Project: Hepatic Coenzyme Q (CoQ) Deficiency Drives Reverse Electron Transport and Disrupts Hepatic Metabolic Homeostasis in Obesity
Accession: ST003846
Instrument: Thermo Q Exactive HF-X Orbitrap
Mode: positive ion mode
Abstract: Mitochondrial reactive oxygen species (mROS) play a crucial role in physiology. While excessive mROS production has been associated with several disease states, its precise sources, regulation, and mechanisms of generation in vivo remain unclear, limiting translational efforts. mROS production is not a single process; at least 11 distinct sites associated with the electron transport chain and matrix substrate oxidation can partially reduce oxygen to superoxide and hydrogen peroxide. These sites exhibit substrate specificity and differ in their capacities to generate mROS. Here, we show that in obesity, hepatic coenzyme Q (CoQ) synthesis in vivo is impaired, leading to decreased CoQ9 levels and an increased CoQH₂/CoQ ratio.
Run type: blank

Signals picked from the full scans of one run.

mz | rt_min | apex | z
172.989 | 0.17 | 9.3e3 | -
193.144 | 0.20 | 7.1e3 | -
199.170 | 0.24 | 8.2e3 | -
380.874 | 0.26 | 1.1e4 | -
147.013 | 0.26 | 7.5e3 | -
115.123 | 0.29 | 2.0e4 | -
169.127 | 0.32 | 1.0e4 | -
624.630 | 0.32 | 9.9e3 | -
106.958 | 0.32 | 9.4e3 | -
486.838 | 0.34 | 1.4e4 | -
277.943 | 0.34 | 1.1e4 | -
140.986 | 0.34 | 1.0e4 | -
122.970 | 0.34 | 8.1e3 | -
115.089 | 0.37 | 9.9e3 | -
159.150 | 0.37 | 9.7e3 | -
140.991 | 0.37 | 8.2e3 | -
164.991 | 0.39 | 1.4e4 | -
146.948 | 0.39 | 8.0e3 | -
211.181 | 0.43 | 1.5e4 | -
345.988 | 0.43 | 1.1e4 | -
172.989 | 0.43 | 1.0e4 | -
259.939 | 0.45 | 1.2e4 | -
113.060 | 0.45 | 1.2e4 | -
468.894 | 0.47 | 1.3e4 | -
434.813 | 0.47 | 1.2e4 | -
153.139 | 0.47 | 1.2e4 | -
321.914 | 0.47 | 1.2e4 | -
239.998 | 0.47 | 1.1e4 | -
354.820 | 0.50 | 1.4e4 | -
421.900 | 0.50 | 1.0e4 | -
256.976 | 0.50 | 9.3e3 | -
81.521 | 0.52 | 1.5e4 | -
297.961 | 0.52 | 1.0e4 | -
308.886 | 0.54 | 1.6e4 | -
317.981 | 0.54 | 1.4e4 | -
206.067 | 0.54 | 1.4e4 | -
219.186 | 0.54 | 1.2e4 | -
234.912 | 0.54 | 1.1e4 | -
165.001 | 0.54 | 1.1e4 | -
221.975 | 0.56 | 1.5e4 | -
